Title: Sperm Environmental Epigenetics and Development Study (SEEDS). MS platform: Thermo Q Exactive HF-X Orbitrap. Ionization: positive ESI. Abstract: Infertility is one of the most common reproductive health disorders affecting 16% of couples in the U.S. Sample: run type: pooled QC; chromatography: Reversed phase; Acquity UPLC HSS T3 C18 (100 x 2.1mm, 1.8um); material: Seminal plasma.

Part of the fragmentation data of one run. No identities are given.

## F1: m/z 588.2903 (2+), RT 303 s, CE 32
m/z (Th),height
84.0444,3
86.0964,2
102.0547,1
110.0716,2
112.0872,3
115.0867,2
125.0713,1
126.0550,3
129.0661,3
143.0814,1
147.0773,2
153.0664,2
157.0611,2
166.1137,2
171.0764,4
175.1192,3
181.0614,2
199.0713,1
222.6561,4
230.6340,1
240.0961,1
271.1791,1
287.1771,3
288.2032,1
355.1230,1
427.2752,1
438.1599,1
522.7385,2
531.7451,19
532.2450,8
556.3196,2
579.2823,2
579.7842,1
588.2875,100
685.3608,2
786.4043,1

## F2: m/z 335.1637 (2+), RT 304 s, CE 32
m/z (Th),height
55.0545,3
70.0652,10
72.0809,32
83.0605,4
84.0446,5
95.0607,3
102.0547,6
110.0714,100
111.0743,3
112.0870,6
115.0866,4
142.0977,3
156.0770,53
157.0811,3
185.1037,3
197.1292,3
221.1040,4
239.1510,24
241.1306,7
249.0999,3
256.1769,8
267.1071,5
269.1251,3
303.1634,3
312.1669,18
312.6695,6
326.1660,5
326.6597,6
357.2245,6
385.2194,7
416.1796,3
486.2691,13
487.2777,3
514.2607,12
515.2692,3
532.2781,3

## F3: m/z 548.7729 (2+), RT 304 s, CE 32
m/z (Th),height
87.0553,4
88.0395,7
110.0715,30
112.0871,3
127.0868,16
141.1024,21
156.0770,35
169.0974,21
186.1239,100
187.1079,5
187.1275,3
214.1187,33
215.1004,4
239.1508,8
241.1301,4
249.0978,4
267.1089,4
285.1192,3
313.1866,5
335.1697,6
442.2171,11
442.7182,4
491.7555,3
496.7439,5
532.2722,11
540.2615,8
548.7732,71
647.3009,3
669.3322,19
670.3361,5
746.3719,3
784.3614,14
785.3630,4
883.4283,21
884.4317,8
941.4757,4

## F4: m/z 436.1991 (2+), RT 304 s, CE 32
m/z (Th),height
70.0651,4
72.0809,7
84.0448,3
88.0394,3
93.0449,3
102.0548,4
110.0714,93
112.0869,4
156.0769,3
187.1078,17
215.1032,3
225.0997,4
239.1524,4
241.1303,4
243.1069,4
312.1678,9
326.1644,6
335.1701,4
360.6751,4
369.6802,35
370.1809,11
371.2045,4
378.6853,21
379.1875,6
383.6768,19
384.1768,5
392.6838,8
393.1808,3
427.1936,21
427.6910,8
436.1987,100
472.2540,3
486.2679,5
514.2610,5
601.2925,6
629.2861,10

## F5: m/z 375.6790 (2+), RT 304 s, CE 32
m/z (Th),height
55.0547,4
70.0652,10
72.0809,36
82.0654,3
84.0439,3
86.0968,4
88.0396,3
99.0920,10
110.0715,44
111.0745,3
112.0868,5
127.0871,16
156.0768,4
187.1086,3
229.1548,3
252.0589,4
306.1440,3
312.1654,4
319.1363,11
324.1568,3
329.1521,4
360.5084,5
360.8417,4
369.6772,7
370.1784,4
375.6791,100
378.6856,9
379.1848,4
419.2114,3
427.1940,3
436.1989,10
436.6969,3
485.7363,5
486.2488,3
499.2965,4
728.3642,6

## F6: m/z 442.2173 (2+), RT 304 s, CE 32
m/z (Th),height
70.0652,5
72.0808,84
110.0714,76
111.0750,3
112.0870,6
115.0867,4
156.0769,64
157.0800,3
169.0974,5
187.1078,14
215.1025,8
221.1037,2
239.1507,11
241.1294,5
249.0973,4
256.1767,4
267.1086,6
269.1246,2
285.1188,4
312.1662,5
326.1655,3
335.1693,72
335.6708,17
357.2249,3
385.2204,4
392.6827,6
419.2130,5
433.2110,4
442.2170,100
486.2675,7
514.2615,7
532.2724,3
599.3179,2
669.3293,4
728.3586,5
784.3585,4

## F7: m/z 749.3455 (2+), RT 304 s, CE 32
m/z (Th),height
106.0501,11
119.0496,10
129.1021,27
136.0757,100
175.0718,14
187.0726,12
193.0807,23
198.0884,11
216.0980,39
221.0926,33
239.1517,10
240.1360,15
268.0936,10
303.1295,21
321.1404,10
337.1510,13
350.1319,18
355.1575,14
391.1519,10
408.1733,14
575.2543,13
644.2993,11
653.3009,23
653.8065,11
688.3142,14
696.8279,21
697.3116,11
731.8292,10
740.3472,19
740.8323,26
749.3500,93
878.4203,14
991.4301,11
1090.5149,27
1091.5127,10
1177.5391,15

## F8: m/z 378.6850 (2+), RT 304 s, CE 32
m/z (Th),height
55.0546,5
70.0653,9
72.0809,39
84.0444,12
87.0553,9
100.0757,12
102.0550,9
110.0715,100
112.0874,6
127.0871,6
141.1024,4
156.0771,23
169.0979,4
186.1242,18
214.1180,5
221.1025,5
239.1510,11
291.1349,6
312.1677,14
314.1384,6
326.1642,7
331.6446,6
334.8188,4
335.1642,8
340.1583,12
344.1469,13
344.4799,7
351.1342,4
361.1690,10
369.6786,9
372.8300,7
373.1602,12
373.4919,5
403.1419,5
461.1904,8
466.1848,8

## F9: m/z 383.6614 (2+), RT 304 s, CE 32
m/z (Th),height
55.0545,10
69.0337,6
70.0290,9
70.0652,14
72.0809,77
87.0554,18
88.0393,9
100.0756,9
106.0502,8
110.0714,100
112.0869,14
127.0863,13
140.1070,8
141.1021,9
152.0709,19
154.1232,7
156.0770,29
169.0971,11
186.1240,25
197.1290,6
221.1042,6
239.1514,8
251.1383,12
279.1319,6
312.1698,7
339.4983,7
362.1316,6
364.1219,6
369.6815,12
374.6549,11
377.8344,7
378.6901,9
394.1630,7
419.6417,16
436.2004,6
469.1764,11

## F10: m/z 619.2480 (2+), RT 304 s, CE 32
m/z (Th),height
86.0964,15
87.0551,5
102.0546,5
110.0714,62
112.0876,9
127.0867,10
129.1026,12
136.0513,5
141.1027,12
169.0967,14
186.1237,49
214.1181,21
221.1033,9
221.8125,5
293.0307,6
313.1941,5
378.1510,6
410.1428,5
433.6872,5
482.1388,6
544.2236,8
552.7404,9
553.2214,6
566.2296,11
566.7296,21
567.2205,11
575.7288,6
579.2349,7
581.2121,5
587.7452,25
588.2387,15
601.7368,7
609.7385,6
610.2453,30
610.7368,24
619.2530,100

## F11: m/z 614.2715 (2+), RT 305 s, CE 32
m/z (Th),height
86.0966,37
87.0555,14
110.0717,53
112.0872,16
126.0549,17
129.1020,78
138.0546,54
144.0660,16
157.0996,13
185.0924,37
186.1243,41
201.1235,18
204.0858,13
214.1183,23
229.1554,22
235.0927,25
240.1358,16
255.1096,25
272.1385,17
332.1472,100
386.1783,13
445.2280,13
450.1995,15
499.2981,22
500.2238,26
569.2778,15
586.2670,43
592.8236,55
593.3174,35
596.7441,15
605.2701,30
605.7850,53
606.2859,16
663.3447,14
853.4919,20
896.5018,31

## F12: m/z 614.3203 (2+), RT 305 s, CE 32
m/z (Th),height
86.0966,42
87.0559,19
110.0713,78
112.0872,19
126.0550,24
129.1025,73
138.0549,65
141.1022,16
157.1005,15
168.0663,19
169.0978,15
185.0934,32
186.1250,47
201.1245,17
204.0874,24
214.1185,14
229.1553,25
235.0930,21
240.1347,18
255.1104,33
272.1367,22
332.1443,100
445.2331,17
499.3038,23
500.2246,41
561.7584,14
586.2623,50
592.8149,58
593.3223,31
596.2289,15
605.2791,26
605.8003,58
606.2910,27
853.4861,16
879.4703,16
896.4944,31

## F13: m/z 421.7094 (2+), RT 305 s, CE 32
m/z (Th),height
70.0291,5
70.0652,100
84.0445,29
86.0965,5
87.0554,27
88.0394,12
98.0240,4
112.0872,5
129.0660,34
136.0758,24
165.0547,16
182.0813,43
184.0724,8
195.0397,4
195.0771,9
212.0650,6
212.1037,14
229.0944,5
229.1542,33
240.0981,33
241.1008,4
247.1082,5
293.1136,8
339.1353,4
347.6490,4
396.1694,4
398.7071,5
404.6841,6
413.1951,5
421.7099,4
499.3004,4
500.2140,4
580.2128,7
597.2386,8
614.2812,17
615.2752,4

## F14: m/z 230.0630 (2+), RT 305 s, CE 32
m/z (Th),height
70.0653,7
71.0688,3
86.0966,45
87.1002,33
116.0708,100
117.0742,81

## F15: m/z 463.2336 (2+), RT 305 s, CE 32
m/z (Th),height
70.0651,53
72.0807,36
84.0449,24
84.0807,32
86.0966,35
110.0717,100
118.7799,9
122.0685,10
129.1023,26
136.0756,11
201.1230,37
202.0552,10
239.1508,19
256.1766,16
445.1238,11

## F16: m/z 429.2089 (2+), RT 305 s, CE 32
m/z (Th),height
70.0653,14
72.0810,46
73.0841,10
74.0600,3
84.0439,7
84.0808,8
86.0968,7
87.0556,5
88.0390,10
102.0545,4
110.0718,19
127.0865,13
128.0900,7
129.1028,6
141.1025,16
142.1057,11
147.8483,3
169.0972,15
170.0997,13
186.1239,100
187.1270,73
214.1189,44
215.1219,43
252.1411,5
289.3983,3
314.1891,11
325.1576,5
351.2228,5
395.1623,5
471.1743,4
538.2437,4
633.9046,4

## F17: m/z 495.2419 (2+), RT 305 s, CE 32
m/z (Th),height
69.0702,8
70.0653,100
72.0810,73
84.0443,24
84.0811,40
86.0964,98
101.0712,20
104.0528,9
105.0665,9
110.0715,47
128.1075,16
129.1022,48
136.0759,10
157.0977,13
167.0901,8
173.1280,20
183.1124,22
185.0923,9
187.1442,34
195.0865,13
201.1233,25
278.1520,14
296.1969,14
506.2190,7
506.5692,8
549.9111,9
550.2402,18
555.9177,72
556.2445,48
556.5703,10
593.6094,10
694.7706,9
695.3026,8
784.8247,12
833.3570,9
833.8720,7

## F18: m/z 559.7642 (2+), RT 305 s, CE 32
m/z (Th),height
86.0969,1
102.0549,1
110.0714,11
127.0872,1
139.9281,1
141.1032,3
156.0768,4
169.0964,2
178.0574,2
186.1239,11
214.1185,4
215.1025,1
239.1499,2
307.1030,1
307.1766,1
352.1930,1
378.2125,2
403.7090,1
426.7099,3
427.2182,2
450.1972,6
468.2299,2
482.2271,3
482.7238,3
483.2234,1
491.2340,37
491.7363,14
532.2766,3
537.2314,1
550.7609,2
551.2544,5
551.7556,2
559.7640,100
669.3347,2
888.3918,1
959.4749,2

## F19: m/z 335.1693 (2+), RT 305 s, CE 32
m/z (Th),height
70.0654,4
72.0809,19
83.0606,2
84.0443,2
95.0613,2
102.0549,3
110.0715,64
111.0752,2
112.0873,3
115.0870,2
142.0975,2
156.0770,36
157.0797,2
185.1032,2
221.1044,2
239.1506,16
240.1544,2
241.1304,4
249.0981,3
256.1765,6
267.1087,3
269.1257,2
312.1669,12
312.6679,4
314.1467,2
326.1654,4
326.6605,4
335.1703,100
357.2241,5
385.2180,5
416.1774,2
486.2667,10
487.2704,3
514.2623,11
515.2647,2
532.2787,3

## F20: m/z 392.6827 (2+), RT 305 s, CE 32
m/z (Th),height
70.0653,6
72.0810,12
84.0442,3
88.0393,4
102.0553,3
110.0715,71
111.0755,3
112.0869,5
115.0872,3
127.0868,3
142.0849,4
156.0770,47
187.1079,20
215.1038,3
239.1508,5
241.1297,5
249.0981,4
256.1734,2
267.1085,4
285.1197,3
312.1647,3
335.1694,33
335.6714,9
357.2219,2
369.6804,7
370.1813,3
371.2037,4
383.6778,4
384.1681,4
392.6828,100
472.2490,3
486.2657,5
500.2441,4
514.2625,4
601.2958,3
629.2892,5

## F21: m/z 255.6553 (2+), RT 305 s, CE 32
m/z (Th),height
70.0651,5
72.0807,5
83.0603,11
84.0445,28
86.0965,51
87.1005,3
101.0711,4
109.5614,3
110.0715,56
129.0672,3
141.0666,5
156.0474,3
156.0769,100
157.0796,5
166.0596,3
191.6261,6
196.1451,20
196.9200,4
197.1279,36
198.1336,3
214.9235,3
223.0649,4
223.1535,3
223.6469,7
224.1409,13
225.0435,6
239.1487,6
241.0377,3
246.6497,46
247.1489,16
251.1509,10
269.1607,29
270.1649,3
318.1103,3
337.2270,3
382.2530,3

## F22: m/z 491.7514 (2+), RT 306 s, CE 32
m/z (Th),height
70.0653,4
72.0809,79
110.0715,29
112.0866,3
115.0867,2
156.0771,33
171.1494,39
172.1525,3
187.1084,7
199.1445,10
215.1022,3
239.1514,6
241.1307,4
249.0965,3
267.1089,4
285.1170,3
314.1700,5
335.1694,14
335.6741,3
392.6825,6
416.1780,2
442.2172,8
442.7188,3
482.7515,3
486.2705,3
491.7517,100
514.2585,3
532.2740,7
570.2653,2
647.3043,4
669.3319,10
670.3466,3
784.3584,17
785.3553,6
827.4293,5
883.4290,4

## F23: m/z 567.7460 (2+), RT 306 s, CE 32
m/z (Th),height
84.0444,2
110.0714,23
129.1026,3
136.0764,2
156.0771,8
169.0980,2
186.1241,8
214.1193,4
239.1509,2
331.6447,7
340.1582,18
340.6572,5
350.1030,2
351.1325,4
352.1612,2
352.6577,4
361.1676,14
361.6711,5
377.1513,3
394.1748,4
396.1514,4
425.6925,3
434.6924,3
490.2055,6
490.7073,4
499.2163,18
499.7183,7
530.7704,3
537.2395,4
545.7776,16
546.2767,7
558.7468,11
559.2362,15
559.7361,4
567.7466,100
679.3127,2

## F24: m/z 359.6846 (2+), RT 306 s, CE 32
m/z (Th),height
55.0545,12
70.0651,9
72.0808,100
84.0445,40
86.0964,21
88.0392,10
99.0914,10
101.0707,10
102.0556,25
110.0714,98
112.0868,7
120.0806,7
127.0869,19
130.0503,18
141.1023,13
148.0606,23
152.0702,25
154.1224,8
156.0770,57
168.1130,10
169.0970,10
185.1660,10
187.1085,17
213.1598,7
239.1499,9
251.1387,19
285.6335,9
312.1627,10
331.4976,23
335.1691,85
354.8327,47
392.6817,61
394.1609,8
442.2194,29
486.2618,9
514.2637,8

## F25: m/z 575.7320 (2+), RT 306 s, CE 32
m/z (Th),height
84.0447,15
84.0809,16
86.0959,7
87.0550,8
110.0715,68
112.0872,14
127.0868,10
129.1026,17
130.0498,11
136.0749,10
141.1021,15
147.0769,13
156.0770,31
169.0965,16
186.1239,62
214.1189,27
223.1157,8
239.1491,7
277.0346,7
295.0479,10
406.0757,8
410.1476,8
469.1773,7
482.1401,8
484.1969,11
517.2167,11
523.7250,23
524.2167,14
544.7231,7
553.2303,25
553.7431,14
566.7261,15
567.2211,13
570.2537,6
575.7306,100
581.2016,8

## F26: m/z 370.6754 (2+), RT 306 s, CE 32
m/z (Th),height
55.0546,11
70.0655,7
72.0810,100
84.0446,15
84.0803,8
86.0969,32
101.0716,10
102.0549,7
110.0720,27
112.0868,7
129.1033,10
130.0502,10
150.2239,5
156.0773,9
185.1640,40
186.1248,7
206.1001,6
208.0881,5
213.1595,9
216.9279,6
228.0812,7
241.0800,6
359.5026,7
370.6795,13
399.1481,10
399.6930,8
449.2282,9
500.0179,6
528.1879,37
641.2694,18
642.2725,8
684.6474,6

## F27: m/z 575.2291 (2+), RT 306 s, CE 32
m/z (Th),height
84.0444,29
84.0810,26
86.0962,21
101.0712,11
102.0552,9
110.0715,100
112.0875,14
127.0868,12
129.1027,36
130.0500,22
136.0756,22
140.0715,8
141.1033,15
147.0772,23
156.0767,27
169.0982,14
186.1236,58
203.1009,18
214.1194,18
226.1178,8
369.1585,8
433.6768,8
455.1960,8
517.2215,8
523.7206,22
524.2219,11
531.2375,9
553.2352,30
553.7327,11
566.7223,24
570.2628,8
571.0529,8
571.2843,8
656.0738,10
656.3265,10
660.5787,12

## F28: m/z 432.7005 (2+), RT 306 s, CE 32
m/z (Th),height
70.0291,1
70.0653,9
72.0808,6
84.0445,1
84.0809,1
86.0961,2
87.0559,3
88.0394,1
108.1677,1
110.0717,9
112.0869,2
156.0760,2
184.0723,1
187.0717,1
201.1243,4
204.0981,2
226.1297,1
229.1581,4
251.1337,1
254.1254,1
294.1175,2
309.1446,1
326.1642,2
327.6317,2
366.1012,4
367.6450,2
376.1580,16
376.6598,3
419.2151,2
424.1859,7
424.6852,3
432.7005,100
499.2953,4
614.2844,1
619.2411,1
842.4150,2

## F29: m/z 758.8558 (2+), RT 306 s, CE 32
m/z (Th),height
110.0714,51
129.1021,12
156.0767,13
186.1242,29
214.1181,9
548.7740,100
549.2715,39
669.3270,10
755.0924,21
755.3602,17
1158.3445,11

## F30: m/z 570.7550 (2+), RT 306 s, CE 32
m/z (Th),height
84.0445,9
84.0807,6
86.0966,8
101.0711,4
110.0713,33
129.1026,8
130.0501,2
136.0758,9
156.0767,5
178.0589,9
186.1249,4
201.1233,10
237.1281,5
241.1309,4
278.1596,3
307.0991,3
352.1990,4
364.1810,2
378.2125,5
433.2043,7
437.7062,3
450.2002,9
493.2173,5
493.7184,6
502.2267,24
502.7277,9
552.7441,3
553.2322,3
560.7535,4
561.2490,3
561.7528,8
562.2480,9
562.7437,3
570.7562,100
663.3407,5
705.3799,4

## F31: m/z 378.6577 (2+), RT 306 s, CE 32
m/z (Th),height
70.0653,7
72.0808,43
75.1485,6
87.0551,11
100.0751,15
110.0714,100
120.0793,8
127.0882,11
156.0772,28
186.1234,20
328.4957,7
340.1554,19
344.1441,22
344.4835,12
361.1687,15
361.6643,7
363.5004,8
363.8288,8
372.8271,14
373.1585,14
378.6587,24
411.6584,12
466.1832,17
499.2194,8
537.2318,7

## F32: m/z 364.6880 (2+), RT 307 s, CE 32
m/z (Th),height
53.4025,5
53.8104,4
69.1759,6
70.0653,100
86.0974,6
87.0551,16
88.0395,9
183.3240,6
226.8850,5
229.1545,23
386.1865,7
401.2972,6
483.1901,12
500.2261,28
512.7317,6

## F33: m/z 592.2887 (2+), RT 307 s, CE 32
m/z (Th),height
84.0444,45
84.0809,42
86.0964,35
87.0554,7
88.0393,7
101.0712,15
102.0548,8
110.0715,100
129.1023,45
130.0504,10
141.0672,7
141.1021,7
147.0772,8
186.1245,24
195.0803,12
214.1182,8
225.0996,10
510.2589,10
553.7677,15
554.2747,7
562.2639,7
582.7909,7
583.2803,11
583.7693,8
589.5706,7
592.2941,62
610.3129,11
622.2976,9
659.3187,9
692.6858,7
698.0678,7
702.0569,8
702.3126,10
721.6857,8
722.0194,14
722.3494,8

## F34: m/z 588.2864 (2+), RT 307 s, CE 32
m/z (Th),height
83.0606,10
84.0445,24
84.0808,17
86.0963,30
88.0393,6
101.0711,14
110.0715,100
111.0746,7
112.0869,6
113.9534,5
123.4461,5
129.0654,7
129.1029,19
130.0501,11
136.0756,26
147.0782,11
201.1243,20
209.1404,8
237.1282,19
303.0686,6
484.9645,7
531.7377,8
549.0007,13
588.2854,63
679.9863,7

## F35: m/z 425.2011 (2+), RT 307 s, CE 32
m/z (Th),height
60.0447,93
70.0291,14
70.0659,22
72.0810,17
74.0603,16
84.0451,37
84.0819,25
86.0975,27
102.0557,22
105.0668,34
110.0719,61
115.0511,14
115.0877,14
129.1031,19
171.0782,30
175.1201,20
185.0565,16
186.1249,23
189.0888,15
200.0572,15
203.0660,61
217.0831,15
258.1074,15
271.1788,15
288.2065,21
304.1720,20
364.1723,33
381.6880,22
407.1911,24
416.1953,54
416.6984,20
417.2498,58
433.2040,23
546.2889,100
547.2910,19
647.3379,41

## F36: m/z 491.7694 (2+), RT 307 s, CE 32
m/z (Th),height
70.0653,19
72.0809,6
84.0446,4
84.0809,23
86.0965,15
110.0716,3
116.0708,100
117.0746,4
129.1024,44
152.1435,4
156.0770,3
171.1493,3
186.0878,4
195.1133,4
216.1344,2
222.1243,5
229.1550,7
240.1348,10
354.1741,2
369.1848,2
377.6933,3
411.7263,4
416.7186,3
420.2403,15
420.7421,5
425.2361,2
425.7242,5
434.2387,11
434.7400,4
483.2598,2
491.7670,41
569.3072,3
628.3315,3
754.3845,5
867.4697,15
868.4699,6

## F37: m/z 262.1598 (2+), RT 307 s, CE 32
m/z (Th),height
65.2507,9
84.0809,100
84.9600,17
86.0965,14
97.2512,9
129.1029,10
133.1059,13
133.9966,10
141.2339,10
173.0812,17
174.9021,15
188.0768,10
189.6307,22
192.9113,14
198.6367,33
199.1288,27
207.6426,57
212.6301,13
221.6383,32
230.1541,16
230.6443,61
231.1459,13
248.9010,30
248.9629,11

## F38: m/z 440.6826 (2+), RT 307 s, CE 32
m/z (Th),height
70.0657,10
72.0806,6
84.0447,22
84.0810,11
86.0967,13
87.0557,14
88.0399,11
110.0715,30
129.1034,10
139.0513,5
195.0783,7
221.1004,5
254.1271,14
267.0427,6
278.1727,5
284.0685,6
364.1197,17
375.1450,14
375.6256,6
382.1354,6
382.2313,6
384.1401,16
408.4490,5
412.7138,10
423.1862,7
431.6755,26
432.1786,19
432.6743,7
440.6823,100
461.9363,7
467.9415,5
504.8244,7
505.9456,17
517.2429,9
551.9571,6
572.8354,8

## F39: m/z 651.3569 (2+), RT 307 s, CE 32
m/z (Th),height
101.0711,18
102.0550,11
110.0715,32
129.0664,5
129.1025,43
130.0498,15
131.0817,14
131.1181,6
136.0762,12
140.0693,8
147.0766,16
156.0770,7
185.0908,7
185.1650,40
186.1247,8
186.1690,6
195.0830,6
203.1009,7
213.1592,14
231.0979,9
234.1085,8
242.1101,9
647.3212,5
651.3528,100
727.8336,9
728.1283,7
728.3466,5
744.5974,5
755.3495,23
755.6019,23
755.8580,15
756.1011,6
759.8536,10
779.3632,7
779.6827,8
788.1240,6

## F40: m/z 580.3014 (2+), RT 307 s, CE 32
m/z (Th),height
84.0446,73
84.0812,45
86.0964,37
101.0707,30
102.0552,38
110.0712,79
119.0821,16
126.0563,16
129.1023,100
130.0494,33
136.0748,16
140.0712,24
147.0761,50
184.1091,17
185.0918,15
186.0827,13
195.0769,15
201.1223,33
212.1040,24
226.1184,31
230.1138,24
241.0821,15
243.1452,19
259.0922,21
275.1727,18
460.2513,34
470.1833,14
471.1737,30
557.7688,15
558.2742,20
559.3155,21
562.2899,12
571.2977,72
571.7988,43
584.2622,15
754.3323,15
